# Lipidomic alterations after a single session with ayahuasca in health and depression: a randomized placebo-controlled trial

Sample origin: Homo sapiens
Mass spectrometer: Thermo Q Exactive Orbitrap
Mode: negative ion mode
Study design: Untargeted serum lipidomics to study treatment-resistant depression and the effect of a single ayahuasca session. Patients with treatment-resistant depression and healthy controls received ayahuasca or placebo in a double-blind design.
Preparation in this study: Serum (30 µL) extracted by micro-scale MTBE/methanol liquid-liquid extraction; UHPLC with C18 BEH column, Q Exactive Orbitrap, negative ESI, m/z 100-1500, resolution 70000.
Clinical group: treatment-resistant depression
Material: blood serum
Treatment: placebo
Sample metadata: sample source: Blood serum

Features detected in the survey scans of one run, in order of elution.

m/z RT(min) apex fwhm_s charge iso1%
437.4364 11.01 5.0e5 16 - -
683.5950 11.02 9.2e5 51 1 45
305.0232 11.04 2.7e6 105 - -
717.7131 11.04 1.2e6 10 - -
857.5664 11.07 2.6e6 16 - -
387.0261 11.07 1.4e6 73 - -
907.5623 11.07 1.3e6 15 1 72
535.5458 11.07 1.1e6 10 1 45
718.7165 11.07 6.2e5 10 - -
216.9918 11.07 5.4e5 15 - -
936.5950 11.10 6.7e5 16 - -
776.5760 11.11 5.6e5 3 - -
1003.5526 11.11 5.5e5 13 1 93
199.0455 11.11 5.5e5 86 - -
389.2733 11.12 1.9e6 6 1 24
549.5616 11.12 1.0e6 9 1 41
773.5980 11.12 8.2e5 6 1 59
913.5566 11.12 6.3e5 17 1 67
909.5646 11.12 5.5e5 13 - -
197.0487 11.13 1.3e7 134 - -
829.5465 11.13 5.1e6 16 1 67
855.5924 11.13 3.7e6 14 - -
856.5613 11.13 3.7e6 16 - -
858.5669 11.13 1.4e6 18 1 42
1039.5287 11.13 8.4e5 13 1 77
980.5632 11.13 6.3e5 11 - -
749.5526 11.13 6.3e5 5 1 69
935.5944 11.15 1.1e6 13 - -
759.7598 11.15 8.4e5 9 1 53
793.5671 11.17 1.9e6 15 - -
795.5675 11.17 5.9e5 14 - -
853.5905 11.18 1.1e7 15 1 70
856.5959 11.18 8.0e5 10 - -
115.9207 11.19 2.8e6 63 - -
715.5848 11.19 1.7e6 20 - -
794.5704 11.20 1.2e6 13 - -
577.5928 11.20 9.1e5 9 1 51
979.5604 11.20 5.0e5 17 - -
875.5736 11.21 7.0e5 21 1 86
925.5768 11.21 5.5e5 11 1 56
701.5943 11.21 5.2e5 18 - -
591.6085 11.25 1.0e6 9 1 47
985.5971 11.25 9.0e5 17 1 76
801.8074 11.26 7.0e5 9 1 55
198.0481 11.26 6.2e5 91 - -
761.5977 11.27 2.1e6 21 - -
781.5919 11.27 1.4e6 20 - -
867.6073 11.27 7.4e5 10 - -
895.6377 11.29 7.7e5 13 1 81
763.5998 11.29 7.3e5 20 - -
829.5849 11.31 1.9e6 17 1 67
865.6064 11.31 1.3e6 16 1 62
799.5534 11.31 6.9e5 17 1 46
806.6182 11.31 5.3e5 21 - -
843.8538 11.31 5.1e5 8 1 82
775.6131 11.32 7.1e7 18 1 60
778.5875 11.32 1.5e7 23 1 67
751.5689 11.32 1.0e7 18 1 61
925.6304 11.32 5.5e6 16 1 72
803.6444 11.32 2.0e6 18 - -
901.5858 11.32 1.9e6 17 1 73
928.5990 11.32 1.6e6 12 1 69
716.5887 11.32 9.8e5 17 1 41
619.6400 11.32 7.2e5 7 1 56
980.6041 11.32 5.3e5 8 - -
762.5995 11.33 1.4e6 21 - -
857.6151 11.33 9.8e5 12 1 60
633.6554 11.33 9.0e5 6 1 41
722.5132 11.33 8.9e5 8 - -
841.5902 11.33 6.9e5 15 1 60
545.0153 11.34 6.8e5 90 - -
831.5872 11.36 5.6e5 8 - -
469.0294 11.36 4.8e5 35 - -
804.6469 11.37 1.2e6 18 1 41
849.6315 11.38 6.0e5 15 - -
661.6872 11.39 5.9e5 8 1 59
137.0275 11.40 9.2e5 41 - -
675.7020 11.44 6.3e5 9 1 50
699.6148 11.44 5.7e5 16 - -
198.0522 11.49 7.0e5 77 - -
703.7335 11.51 4.9e5 9 - -
717.7491 11.52 5.1e5 8 1 45
847.6518 11.52 4.8e5 19 1 47
421.2993 11.62 1.2e6 109 - -
141.0169 11.64 4.5e7 53 - -
137.0274 11.66 8.1e5 5 - -
155.0713 11.66 8.1e5 126 - -
341.2332 11.71 5.5e5 41 - -
401.2181 11.72 6.5e5 88 - -
403.2337 11.73 5.3e5 67 - -
333.1555 11.75 5.6e5 82 - -
475.2549 11.76 5.2e5 94 - -
315.1810 11.77 5.7e5 59 - -
365.2670 11.81 2.0e6 130 - -
683.5946 11.82 1.3e6 69 1 44
339.2902 11.82 1.1e6 84 - -
327.1803 11.82 9.4e5 109 - -
241.1082 11.83 1.0e6 104 - -
271.1189 11.83 6.6e5 124 - -
253.2173 11.83 5.8e5 87 - -
361.2234 11.83 4.9e5 80 - -
431.2286 11.84 7.4e5 92 - -
331.1399 11.84 6.8e5 89 - -
301.1656 11.84 6.1e5 80 - -
339.3266 11.84 5.5e5 53 - -
473.2788 11.84 5.4e5 34 - -
185.1547 11.85 9.6e5 117 - -
445.2441 11.85 5.8e5 52 - -
215.1288 11.85 5.7e5 72 - -
113.0609 11.85 5.4e5 89 - -
429.2492 11.85 5.0e5 31 - -
465.4310 11.87 6.7e5 85 - -
413.2209 11.87 6.2e5 89 - -
239.1288 11.87 5.5e5 34 - -
213.1497 11.89 1.8e6 104 - -
199.1703 11.90 2.2e6 128 - -
387.2026 11.90 6.5e5 79 - -
311.2955 11.90 5.8e5 52 - -
285.2709 11.90 5.2e5 69 - -
297.2799 11.91 7.1e5 84 - -
144.0454 11.91 6.2e5 111 - -
389.1820 11.93 6.0e5 87 - -
225.1135 11.93 5.7e5 85 - -
343.1761 11.93 5.2e5 89 - -
281.2486 11.94 1.2e6 81 - -
199.0976 11.94 7.5e5 116 - -
359.1713 11.95 7.9e5 76 - -
325.3112 11.95 5.5e5 75 - -
417.2123 11.96 1.1e6 115 - -
329.1605 11.96 8.0e5 106 - -
369.3009 11.96 7.2e5 84 - -
241.1445 11.96 6.3e5 111 - -
259.1188 11.96 6.1e5 116 - -
305.1607 11.96 5.0e5 50 - -
227.2016 11.97 3.5e6 111 1 17
297.2435 11.97 2.3e6 105 - -
331.1762 11.97 6.2e5 104 - -
242.1762 11.97 5.5e5 100 - -
459.2602 11.97 5.3e5 64 - -
227.1290 11.97 5.1e5 86 - -
399.2386 11.97 4.8e5 24 - -
256.2364 11.99 2.9e6 108 - -
293.1759 11.99 1.8e6 102 - -
242.2207 11.99 5.6e5 97 - -
345.2282 12.00 6.4e5 36 - -
259.1551 12.00 6.4e5 103 - -
285.2072 12.01 7.2e5 94 - -
185.1183 12.01 6.1e5 97 - -
299.2591 12.02 3.4e6 114 - -
239.1290 12.02 5.1e5 52 - -
185.0819 12.03 7.2e5 117 - -
241.2173 12.05 3.0e6 119 - -
255.1967 12.05 1.7e6 103 - -
461.2393 12.05 5.2e5 75 - -
271.2281 12.06 7.9e5 94 - -
213.1860 12.07 1.4e6 101 - -
217.1080 12.07 7.2e5 84 - -
227.1654 12.07 5.8e5 87 - -
375.2026 12.07 5.6e5 79 - -
255.2330 12.08 1.8e7 122 - -
381.3374 12.08 1.1e6 85 - -
393.2678 12.08 9.0e5 93 - -
257.1396 12.08 8.6e5 109 - -
375.1662 12.08 5.1e5 101 - -
363.2027 12.08 5.0e5 83 - -
269.2487 12.09 1.9e6 100 - -
243.1237 12.10 9.1e5 91 - -
299.1863 12.10 5.4e5 96 - -
317.1968 12.10 5.1e5 92 - -
423.3844 12.12 8.0e5 80 - -
275.1502 12.12 6.0e5 94 - -
411.3479 12.12 5.3e5 66 - -
283.2643 12.13 2.2e7 121 - -
201.1132 12.13 8.7e5 109 - -
269.2123 12.14 9.8e5 80 - -
373.1868 12.14 8.5e5 92 - -
315.1450 12.14 8.0e5 100 - -
405.2677 12.16 6.8e5 89 - -
298.2467 12.18 6.1e5 43 - -
403.1971 12.18 6.0e5 86 - -
643.5547 12.18 5.2e5 58 - -
284.2677 12.19 4.1e6 117 - -
171.1027 12.19 1.6e6 116 - -
659.5502 12.19 1.3e6 100 1 47
298.1565 12.19 1.3e6 90 - -
357.1919 12.19 7.4e5 90 - -
283.1916 12.19 7.2e5 90 - -
243.1601 12.19 6.8e5 90 - -
289.1294 12.19 5.4e5 29 - -
337.2361 12.20 1.5e6 126 - -
341.1959 12.20 6.7e5 90 - -
361.1870 12.20 5.2e5 99 - -
353.1372 12.20 5.0e5 24 - -
187.0976 12.20 5.0e5 46 - -
207.0121 12.21 2.0e6 106 - -
686.5690 12.21 1.7e6 5 1 55
327.2539 12.21 7.1e5 94 - -
670.5736 12.21 5.8e5 6 - -
215.0925 12.22 1.1e6 125 - -
265.1480 12.25 2.5e6 116 - -
300.2625 12.26 7.2e5 107 - -
186.1136 12.27 5.4e5 104 - -
345.1555 12.29 6.9e5 88 - -
299.1497 12.31 8.2e5 113 - -
359.2076 12.32 5.5e5 82 - -
226.1449 12.32 5.2e5 76 - -
201.0768 12.34 5.4e5 104 - -
273.1345 12.36 1.1e6 114 - -
279.0392 12.36 9.9e5 136 - -
311.1687 12.38 1.6e7 114 - -
407.1867 12.38 1.4e6 123 - -
421.2027 12.38 6.9e5 105 - -
257.1031 12.38 6.7e5 69 - -
317.1604 12.39 9.0e5 117 - -
381.2623 12.40 5.1e5 69 - -
112.9856 12.43 4.9e6 168 - -
325.1842 12.44 1.7e7 111 1 20
339.1998 12.44 8.5e6 113 - -
313.1649 12.44 1.1e6 101 - -
379.1552 12.44 7.4e5 106 - -
156.9809 12.44 6.3e5 62 - -
297.1530 12.50 6.4e6 116 - -
312.1721 12.50 3.2e6 106 - -
129.0557 12.50 1.2e6 117 - -
415.2338 12.50 6.4e5 110 - -
141.0169 12.51 3.4e7 6 - -
126.9872 12.56 5.7e5 109 - -
340.2031 12.59 1.8e6 104 1 12
143.0713 12.59 8.6e5 122 - -
185.0277 12.64 1.8e6 110 - -
393.1712 12.65 1.4e6 124 - -
116.9209 12.65 8.5e5 91 - -
100.9336 12.67 1.6e6 101 - -
139.0070 12.67 1.4e6 107 - -
158.9754 12.68 1.3e7 106 - -
124.9914 12.68 1.2e7 116 - -
115.9207 12.68 7.2e6 113 - -
159.9756 12.68 1.4e6 74 - -
141.0169 12.77 2.9e7 7 - -
239.0961 12.77 1.2e6 94 - -
365.1372 12.81 5.5e5 84 - -
116.9286 12.84 1.5e6 98 - -
248.0799 12.84 6.4e5 37 - -
178.9782 12.91 5.3e5 44 - -
209.9490 12.93 3.4e7 13 1 12
225.9266 12.93 2.0e6 16 - -
134.8947 12.93 1.4e6 3 - -
483.3099 12.93 1.2e6 28 - -
540.3212 12.93 1.1e6 36 - -
775.6121 12.93 7.5e5 6 - -
176.9810 12.94 1.0e6 56 - -
510.3284 12.97 7.5e5 38 - -
198.9076 12.97 5.9e5 17 - -
230.9147 12.97 5.3e5 11 - -
182.9300 12.99 2.6e6 13 1 14
204.0000 12.99 7.4e5 51 - -
497.1672 13.01 6.9e5 31 - -
222.9520 13.01 4.9e5 38 - -
409.1635 13.01 4.9e5 76 - -
129.0193 13.05 6.8e5 49 - -
513.3021 13.06 1.3e6 27 - -
195.9331 13.06 1.1e6 30 - -
188.0353 13.06 5.8e5 21 - -
273.0981 13.07 6.0e5 11 - -
515.2997 13.07 5.3e5 26 - -
170.9112 13.08 5.7e5 24 - -
441.2629 13.09 1.1e7 23 1 27
245.1029 13.09 9.3e5 32 - -
137.0274 13.09 7.0e5 10 - -
168.9141 13.11 9.0e5 28 - -
468.2816 13.13 6.3e6 31 1 32
444.2622 13.13 1.2e6 23 - -
137.0274 13.13 6.9e5 4 - -
591.2795 13.14 4.8e5 27 1 36
353.0136 13.15 1.1e6 24 - -
269.0884 13.16 1.3e6 87 - -
202.9968 13.18 9.4e5 27 - -
465.9868 13.18 6.0e5 15 - -
465.3072 13.19 2.2e7 26 1 29
119.9470 13.19 2.9e6 29 - -
355.0105 13.19 5.9e5 23 - -
223.0199 13.20 4.8e6 20 - -
116.9725 13.20 3.2e6 23 - -
159.0662 13.20 1.5e6 41 - -
519.2791 13.20 1.2e6 18 - -
405.2860 13.20 6.9e5 20 1 34
173.0454 13.22 1.1e6 69 - -
280.9790 13.22 6.9e5 15 - -
229.1079 13.22 6.6e5 27 - -
444.9845 13.22 4.8e5 12 - -
143.9913 13.24 2.9e6 22 - -
438.9674 13.24 1.4e6 16 - -
118.9695 13.24 1.1e6 25 - -
362.9817 13.24 8.9e5 16 - -
469.0291 13.24 8.3e5 11 - -
305.0231 13.25 4.3e6 16 - -
356.9647 13.25 2.3e6 21 - -
145.0506 13.26 3.8e6 20 - -
387.0261 13.26 2.3e6 13 1 18
157.0505 13.26 1.8e6 19 1 11
383.9836 13.26 1.3e6 18 - -
141.0169 13.27 7.8e7 42 - -
545.0153 13.27 2.0e6 16 - -
227.0530 13.27 8.9e5 12 - -
358.9617 13.27 7.1e5 21 - -
520.9705 13.27 7.0e5 17 - -
276.9587 13.27 6.5e5 27 - -
239.0536 13.27 5.6e5 10 - -
627.0185 13.28 9.3e5 12 - -
143.0349 13.28 7.9e5 14 - -
230.0280 13.28 7.6e5 9 - -
750.5439 13.30 5.7e5 9 1 60
142.0202 13.31 3.5e6 41 1 19
121.9441 13.31 1.1e6 31 - -
574.9653 13.31 6.7e5 14 - -
254.9611 13.31 5.4e5 15 - -
381.0091 13.32 1.2e7 22 1 11
274.9618 13.32 1.9e6 29 - -
301.9806 13.32 1.3e6 26 - -
530.9994 13.32 7.1e5 15 - -
463.0123 13.33 5.1e6 19 1 14
219.9774 13.33 3.7e6 56 - -
818.5916 13.33 6.8e5 21 1 48
291.0075 13.33 5.9e5 8 - -
514.9541 13.33 5.7e5 22 - -
776.6154 13.33 5.5e5 7 - -
232.9245 13.33 5.4e5 18 - -
192.9585 13.34 7.2e6 39 - -
448.9965 13.34 1.4e6 13 - -
352.9290 13.34 1.1e6 15 - -
703.0044 13.34 7.2e5 21 - -
318.9952 13.34 6.0e5 16 - -
434.9321 13.34 4.9e5 14 - -
451.2916 13.35 1.7e6 16 1 34
459.9699 13.35 7.1e5 17 - -
400.9982 13.37 1.3e6 16 - -
194.9556 13.38 2.3e6 40 - -
432.9506 13.38 1.1e6 19 - -
203.9827 13.38 8.5e5 24 - -
373.0103 13.38 6.3e5 11 - -
127.0013 13.39 3.5e6 16 - -
236.9922 13.39 2.9e6 16 1 15
366.9934 13.39 2.3e6 14 - -
524.9825 13.39 1.6e6 10 1 16
254.9486 13.39 1.0e6 13 - -
478.9845 13.39 7.0e5 14 - -
178.9429 13.39 5.0e5 10 - -
284.9905 13.40 3.4e6 14 - -
442.9796 13.40 2.0e6 10 1 9
476.9842 13.40 1.8e6 13 - -
344.9988 13.40 1.2e6 12 - -
285.0261 13.40 9.0e5 17 - -
650.9516 13.40 6.4e5 7 - -
558.9882 13.40 5.6e5 12 - -
202.9874 13.41 1.2e7 19 1 5
621.0014 13.41 2.3e6 17 1 19
365.0314 13.41 1.6e6 19 - -
394.9814 13.41 9.5e5 9 - -
269.0130 13.41 8.6e5 11 - -
447.0350 13.41 7.3e5 21 - -
270.9260 13.41 6.2e5 14 - -
299.0060 13.43 3.1e7 30 - -
360.9765 13.43 3.2e6 11 - -
377.9667 13.43 1.1e6 14 - -
606.9859 13.43 9.9e5 9 - -
352.9445 13.43 5.8e5 12 - -
428.9149 13.43 5.1e5 11 - -
605.0238 13.43 4.8e5 14 - -
187.0098 13.44 1.8e6 18 - -
350.9476 13.44 1.5e6 18 - -
523.0207 13.44 1.4e6 14 - -
574.9497 13.44 8.6e5 9 1 50
460.9886 13.44 7.1e5 12 - -
334.9702 13.44 6.7e5 12 - -
174.9924 13.44 6.1e5 25 - -
217.0171 13.44 5.6e5 4 - -
477.9862 13.44 5.6e5 11 - -
538.9982 13.45 5.9e6 16 1 20
568.9482 13.45 1.2e6 9 - -
216.9943 13.45 1.2e6 22 - -
600.9687 13.45 8.2e5 9 - -
456.9954 13.46 1.4e7 17 1 13
283.0285 13.46 6.0e6 28 1 18
300.0094 13.46 2.8e6 30 1 21
217.0137 13.46 1.5e6 20 - -
216.9887 13.46 8.4e5 20 - -
778.9907 13.46 7.3e5 11 - -
656.9554 13.46 6.9e5 7 - -
396.9828 13.46 5.5e5 17 - -
472.9692 13.46 5.4e5 10 - -
682.9718 13.46 5.3e5 9 - -
441.0177 13.48 3.5e6 16 1 25
378.9849 13.48 1.5e6 18 1 15
501.0264 13.48 7.4e5 9 - -
524.0233 13.48 6.0e5 8 - -
201.0255 13.49 4.1e7 26 1 9
374.9920 13.49 3.7e7 20 - -
359.0146 13.49 1.3e7 15 1 19
532.9812 13.49 6.2e6 16 1 15
599.0069 13.49 1.7e6 14 1 29
